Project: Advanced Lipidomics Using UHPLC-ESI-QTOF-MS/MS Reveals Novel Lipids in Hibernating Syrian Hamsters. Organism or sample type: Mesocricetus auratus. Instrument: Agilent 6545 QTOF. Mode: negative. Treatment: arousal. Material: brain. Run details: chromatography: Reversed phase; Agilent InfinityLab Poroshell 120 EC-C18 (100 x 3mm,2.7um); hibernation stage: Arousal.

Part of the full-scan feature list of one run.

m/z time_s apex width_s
760.493 408 9.2e2 6
864.574 409 1.3e3 7
403.357 410 7.1e2 5
148.982 410 8.2e2 21
832.559 411 2.1e3 6
735.496 411 1.0e3 7
780.525 412 1.0e3 8
799.011 413 9.8e2 46
228.938 413 1.8e3 49
779.522 414 1.9e3 6
185.944 414 7.8e2 16
188.959 415 9.6e2 22
468.281 415 1.9e3 15
858.575 415 1.3e3 7
551.011 415 1.2e3 23
917.535 415 1.1e3 9
146.966 416 2.2e3 36
180.974 416 1.5e3 173
955.970 416 7.0e2 72
168.835 418 1.1e3 51
784.512 418 9.1e2 22
101.002 418 7.1e2 59
568.974 418 6.9e2 60
909.549 418 4.4e3 6
790.538 420 1.3e3 6
364.958 421 7.6e2 24
791.539 421 7.4e2 6
762.506 422 2.3e3 7
809.511 423 1.6e3 7
551.031 423 8.6e2 6
721.502 423 1.4e3 6
514.324 423 8.6e2 11
439.320 424 1.4e3 32
512.988 424 7.6e2 13
347.010 425 3.0e3 200
571.468 425 1.8e3 6
174.827 425 8.1e2 11
837.529 426 1.2e3 7
544.449 426 1.0e3 6
943.551 426 8.7e2 10
814.558 428 9.2e2 6
812.523 428 1.1e3 5
237.079 429 7.2e2 5
121.029 430 1.3e3 33
213.185 430 8.5e2 5
653.498 430 8.1e2 15
467.409 431 2.4e3 43
529.461 431 1.6e3 39
843.583 431 3.0e3 7
1007.588 431 1.0e3 7
459.326 432 5.3e3 21
497.358 432 2.6e3 4
925.586 432 1.7e3 7
699.478 432 8.2e2 9
591.004 432 7.2e2 8
496.362 432 1.3e3 4
830.522 432 1.1e3 8
1075.540 432 8.4e2 6
468.413 432 8.4e2 26
912.528 432 7.4e2 8
1213.560 433 1.5e3 5
993.539 433 1.3e3 7
1071.537 433 9.3e2 5
1131.557 433 2.8e3 5
403.264 433 8.5e2 20
829.520 434 2.2e3 7
911.523 434 1.3e3 8
421.297 434 1.2e3 40
750.525 434 7.7e2 9
523.330 434 1.9e3 10
859.516 434 1.5e3 13
675.022 434 1.2e3 10
717.007 434 7.8e2 35
313.166 434 7.5e2 10
507.354 435 4.2e3 9
265.147 435 1.8e3 10
309.172 435 1.3e3 16
482.324 435 1.2e3 8
598.475 435 1.1e3 5
819.535 435 9.1e2 6
471.001 435 8.1e2 7
821.535 435 4.3e3 5
453.352 435 2.9e3 5
810.528 435 2.4e3 8
533.359 435 1.4e3 6
492.970 435 7.9e2 9
320.234 435 7.5e2 9
297.152 436 2.9e3 8
820.557 436 2.6e3 6
659.467 436 1.5e3 3
775.510 436 1.3e3 5
489.375 436 9.9e2 5
383.174 436 7.9e2 8
561.349 436 7.6e2 7
489.317 436 6.9e2 5
151.995 436 4.0e3 19
293.175 436 4.0e3 55
764.544 436 3.4e3 6
119.924 436 2.5e3 6
776.542 436 1.5e3 5
